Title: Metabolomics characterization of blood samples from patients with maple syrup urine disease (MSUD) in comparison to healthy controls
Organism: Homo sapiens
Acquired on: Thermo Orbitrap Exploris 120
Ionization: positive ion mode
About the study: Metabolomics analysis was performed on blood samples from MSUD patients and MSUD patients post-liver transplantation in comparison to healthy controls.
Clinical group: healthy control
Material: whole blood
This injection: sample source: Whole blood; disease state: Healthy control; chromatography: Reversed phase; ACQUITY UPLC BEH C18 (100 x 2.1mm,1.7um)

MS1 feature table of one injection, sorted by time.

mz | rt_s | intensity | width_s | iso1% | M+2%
437.3025 | 139 | 1.4e5 | 4 | - | -
89.5069 | 140 | 1.2e6 | 4 | - | -
154.9903 | 140 | 1.0e6 | 5 | 5 | -
109.0226 | 140 | 4.1e5 | 4 | - | -
131.5336 | 140 | 3.4e5 | 6 | - | -
130.5334 | 140 | 3.1e5 | 5 | - | -
288.6409 | 140 | 1.3e5 | 5 | 38 | -
186.9810 | 140 | 1.0e6 | 5 | 7 | 16
644.4948 | 140 | 9.8e5 | 5 | 37 | -
141.9586 | 140 | 8.7e5 | 5 | - | -
688.5210 | 140 | 6.7e5 | 4 | 33 | 11
296.1464 | 140 | 6.2e5 | 5 | - | -
110.5219 | 140 | 5.4e5 | 5 | - | -
139.9880 | 140 | 4.2e5 | 5 | - | -
113.9639 | 140 | 3.8e5 | 5 | - | -
561.3973 | 140 | 3.2e5 | 5 | - | -
159.9692 | 140 | 2.8e5 | 5 | - | -
205.0171 | 140 | 2.4e5 | 4 | - | -
226.0121 | 140 | 2.3e5 | 5 | - | -
596.2649 | 140 | 2.3e5 | 5 | 31 | -
605.4239 | 140 | 1.8e5 | 5 | 38 | -
132.5313 | 140 | 1.5e5 | 4 | - | -
195.9934 | 140 | 1.5e5 | 4 | - | -
577.3715 | 140 | 2.7e5 | 4 | 27 | -
99.5124 | 140 | 2.3e5 | 5 | - | -
406.7480 | 140 | 2.0e5 | 5 | - | -
180.9898 | 140 | 1.9e5 | 4 | - | -
97.5145 | 140 | 1.4e5 | 5 | - | -
540.4472 | 140 | 3.7e5 | 5 | 35 | -
450.3216 | 141 | 3.9e5 | 6 | - | -
533.3454 | 141 | 3.0e5 | 4 | 31 | -
115.1232 | 141 | 2.2e5 | 92 | - | -
445.2927 | 141 | 1.5e5 | 5 | - | -
401.2663 | 141 | 1.5e5 | 4 | - | -
408.3684 | 141 | 9.7e5 | 5 | 28 | -
429.3187 | 141 | 8.9e5 | 5 | 28 | -
452.3947 | 141 | 7.2e5 | 5 | 28 | -
496.4205 | 141 | 7.0e5 | 5 | 28 | -
473.3450 | 141 | 6.6e5 | 5 | 27 | -
385.2925 | 141 | 5.9e5 | 5 | - | -
535.2994 | 141 | 5.2e5 | 11 | - | -
560.3116 | 141 | 3.5e5 | 8 | - | -
489.3192 | 141 | 3.3e5 | 4 | 22 | -
343.7874 | 141 | 2.4e5 | 20 | - | -
140.9958 | 141 | 2.3e5 | 6 | - | -
621.3977 | 141 | 2.0e5 | 5 | - | -
584.4734 | 141 | 1.9e5 | 5 | - | -
443.2196 | 141 | 1.8e5 | 4 | - | -
143.9589 | 141 | 1.6e5 | 5 | - | -
113.0169 | 141 | 1.4e5 | 5 | - | -
822.5422 | 141 | 1.3e5 | 7 | - | -
821.5293 | 141 | 1.3e5 | 7 | - | -
665.4243 | 141 | 1.3e5 | 5 | - | -
364.3422 | 141 | 7.7e5 | 5 | 24 | -
363.3105 | 141 | 4.7e5 | 5 | - | -
517.3713 | 141 | 4.6e5 | 5 | 30 | -
602.4297 | 141 | 2.0e5 | 4 | 51 | -
357.2402 | 141 | 1.6e5 | 5 | - | -
536.2930 | 141 | 1.5e5 | 5 | - | -
81.0529 | 141 | 1.4e5 | 41 | - | -
123.9645 | 141 | 1.4e5 | 11 | - | -
796.5259 | 142 | 4.6e5 | 10 | 55 | -
341.2662 | 142 | 3.5e5 | 5 | - | -
666.4347 | 142 | 3.4e5 | 9 | 37 | -
480.3449 | 142 | 2.9e5 | 13 | - | -
580.4173 | 142 | 1.9e5 | 4 | 67 | -
427.2455 | 142 | 1.4e5 | 7 | - | -
536.3900 | 142 | 3.3e5 | 3 | 53 | -
558.4031 | 142 | 2.5e5 | 5 | 91 | -
398.3628 | 143 | 2.2e5 | 6 | - | -
494.8418 | 143 | 1.4e5 | 4 | 60 | -
336.3109 | 143 | 5.6e5 | 6 | - | -
514.3769 | 143 | 4.5e5 | 3 | 50 | -
610.1844 | 143 | 3.0e5 | 15 | - | -
319.2843 | 143 | 2.7e5 | 5 | 25 | -
384.3472 | 143 | 2.0e5 | 6 | - | -
131.1625 | 143 | 1.6e5 | 88 | - | -
816.6231 | 143 | 1.5e5 | 29 | - | -
470.3505 | 143 | 5.0e5 | 4 | 47 | -
492.3637 | 143 | 4.4e5 | 4 | 53 | -
472.8281 | 144 | 1.5e5 | 4 | 50 | -
723.5417 | 144 | 1.5e5 | 16 | - | -
448.3374 | 145 | 3.3e5 | 3 | 42 | -
450.3790 | 145 | 3.6e5 | 5 | 34 | -
240.1806 | 145 | 1.7e5 | 38 | - | -
790.5888 | 145 | 1.5e5 | 4 | 44 | -
478.4102 | 145 | 1.4e5 | 3 | - | -
554.1762 | 145 | 1.1e6 | 4 | 36 | 24
454.2929 | 145 | 1.0e6 | 25 | - | -
282.1362 | 145 | 4.0e5 | 4 | 36 | -
746.5634 | 145 | 3.4e5 | 5 | 49 | -
582.2075 | 145 | 3.3e5 | 4 | 44 | 28
371.1011 | 145 | 3.1e5 | 4 | - | -
409.2012 | 145 | 2.7e5 | 4 | 20 | -
563.2655 | 145 | 2.4e5 | 4 | - | -
741.5278 | 145 | 1.7e5 | 38 | - | -
537.1498 | 145 | 1.4e5 | 3 | - | -
575.1052 | 145 | 1.3e5 | 4 | - | -
377.2291 | 146 | 1.0e6 | 5 | 20 | 11
702.5369 | 146 | 5.0e5 | 5 | 36 | -
611.1849 | 146 | 1.6e5 | 14 | - | -
559.1314 | 146 | 1.5e5 | 3 | 42 | -
772.5846 | 146 | 1.3e5 | 30 | - | -
399.2110 | 146 | 1.7e5 | 5 | - | -
818.5907 | 147 | 2.6e5 | 25 | 56 | -
766.5389 | 147 | 2.4e5 | 39 | - | -
830.5700 | 147 | 1.5e5 | 11 | - | -
614.4841 | 147 | 1.2e6 | 5 | 35 | 9
808.5858 | 147 | 9.0e5 | 33 | 47 | -
658.5105 | 147 | 7.8e5 | 5 | 36 | 9
575.4131 | 147 | 2.3e5 | 4 | 30 | -
342.2778 | 147 | 2.0e5 | 33 | - | -
840.5735 | 147 | 1.6e5 | 12 | - | -
832.5850 | 147 | 1.4e5 | 11 | 59 | -
598.4896 | 147 | 1.3e5 | 4 | - | -
804.5524 | 147 | 5.5e5 | 17 | 61 | -
547.3604 | 147 | 1.4e5 | 5 | - | -
480.3086 | 147 | 7.4e5 | 22 | 26 | -
636.4240 | 147 | 5.0e5 | 9 | 37 | -
531.3869 | 147 | 3.5e5 | 5 | 33 | -
729.5912 | 147 | 2.7e5 | 25 | - | -
554.4627 | 147 | 2.3e5 | 5 | 43 | -
616.1771 | 147 | 2.2e5 | 6 | 41 | -
459.3083 | 147 | 1.9e5 | 6 | - | -
86.9527 | 147 | 1.6e5 | 33 | - | -
658.4062 | 147 | 1.4e5 | 6 | - | -
487.3607 | 148 | 8.7e5 | 5 | 30 | -
811.6049 | 148 | 4.5e5 | 30 | - | -
725.5575 | 148 | 2.8e5 | 16 | 47 | -
503.3348 | 148 | 1.8e5 | 5 | - | -
466.4103 | 148 | 1.4e6 | 5 | 30 | 5
399.3081 | 148 | 1.1e6 | 5 | 25 | -
377.3261 | 148 | 8.3e5 | 5 | 23 | -
510.4366 | 148 | 7.5e5 | 5 | 31 | -
766.5748 | 148 | 2.2e5 | 36 | - | -
794.5314 | 148 | 1.5e5 | 17 | 50 | -
350.3265 | 148 | 1.4e6 | 6 | 20 | -
99.0555 | 148 | 5.5e5 | 1 | - | -
83.0605 | 148 | 4.9e5 | 1 | - | -
123.0793 | 148 | 2.3e5 | 1 | - | -
378.3578 | 149 | 1.4e6 | 6 | 24 | -
355.2819 | 149 | 7.6e5 | 5 | 22 | -
423.3875 | 149 | 4.4e5 | 6 | 16 | -
455.2964 | 149 | 2.1e5 | 26 | - | -
521.3844 | 149 | 1.5e5 | 4 | 61 | -
415.2819 | 149 | 1.3e5 | 5 | - | -
174.1277 | 149 | 1.3e5 | 95 | - | -
333.3000 | 149 | 4.8e5 | 6 | - | -
343.2857 | 149 | 4.2e5 | 30 | - | -
440.3853 | 149 | 2.4e5 | 5 | - | -
421.3524 | 149 | 1.8e5 | 6 | - | -
543.3979 | 149 | 1.4e5 | 4 | 48 | -
499.3717 | 149 | 1.3e5 | 4 | 86 | -
297.2901 | 149 | 1.3e5 | 5 | - | -
116.1072 | 149 | 3.3e5 | 64 | - | -
195.1227 | 149 | 3.2e5 | 42 | - | -
151.0965 | 149 | 2.3e5 | 5 | - | -
82.0526 | 150 | 2.4e5 | 77 | - | -
79.0291 | 150 | 1.4e5 | 18 | - | -
360.2567 | 150 | 5.7e5 | 6 | 23 | -
99.0555 | 150 | 4.2e5 | 1 | - | -
83.0605 | 150 | 4.0e5 | 1 | - | -
87.0918 | 150 | 2.5e5 | 1 | - | -
128.1184 | 150 | 2.1e5 | 1 | - | -
123.0793 | 150 | 1.9e5 | 1 | - | -
650.4397 | 150 | 1.4e6 | 9 | - | -
701.5597 | 150 | 9.3e5 | 38 | 41 | -
675.5440 | 150 | 9.1e5 | 32 | 36 | 10
810.6017 | 150 | 8.4e5 | 34 | - | -
84.2861 | 150 | 5.6e5 | 14 | - | -
740.5230 | 150 | 3.2e5 | 40 | - | -
672.4219 | 150 | 2.9e5 | 9 | 45 | -
282.2791 | 150 | 2.3e5 | 5 | - | -
744.5550 | 150 | 1.9e5 | 29 | - | -
608.3928 | 150 | 1.7e5 | 7 | 34 | -
477.3583 | 150 | 1.6e5 | 4 | - | -
768.5548 | 150 | 1.6e5 | 19 | - | -
511.3591 | 150 | 1.6e5 | 13 | - | -
386.2723 | 150 | 1.5e5 | 5 | - | -
767.5424 | 150 | 1.4e5 | 15 | - | -
464.3138 | 150 | 1.3e5 | 14 | - | -
438.2979 | 150 | 3.1e5 | 17 | - | -
770.0621 | 151 | 1.4e5 | 8 | - | -
352.2910 | 151 | 1.4e5 | 11 | - | -
510.3556 | 152 | 5.3e5 | 14 | - | -
774.5653 | 152 | 5.0e5 | 43 | - | -
651.4431 | 152 | 4.8e5 | 9 | - | -
769.5599 | 152 | 1.7e5 | 24 | - | -
417.3364 | 152 | 1.7e5 | 5 | - | -
672.5262 | 153 | 2.0e5 | 8 | - | -
705.5810 | 153 | 1.7e5 | 31 | - | -
628.4998 | 154 | 2.8e5 | 8 | - | -
182.9851 | 154 | 6.0e5 | 6 | - | -
110.0202 | 154 | 1.1e6 | 7 | - | -
89.5068 | 154 | 2.0e5 | 5 | - | -
750.5437 | 154 | 1.5e5 | 20 | - | -
101.0712 | 155 | 1.6e6 | 2 | - | -
98.5122 | 155 | 4.2e5 | 6 | - | -
141.9586 | 155 | 1.6e5 | 6 | - | -
496.4208 | 155 | 9.5e5 | 6 | 29 | -
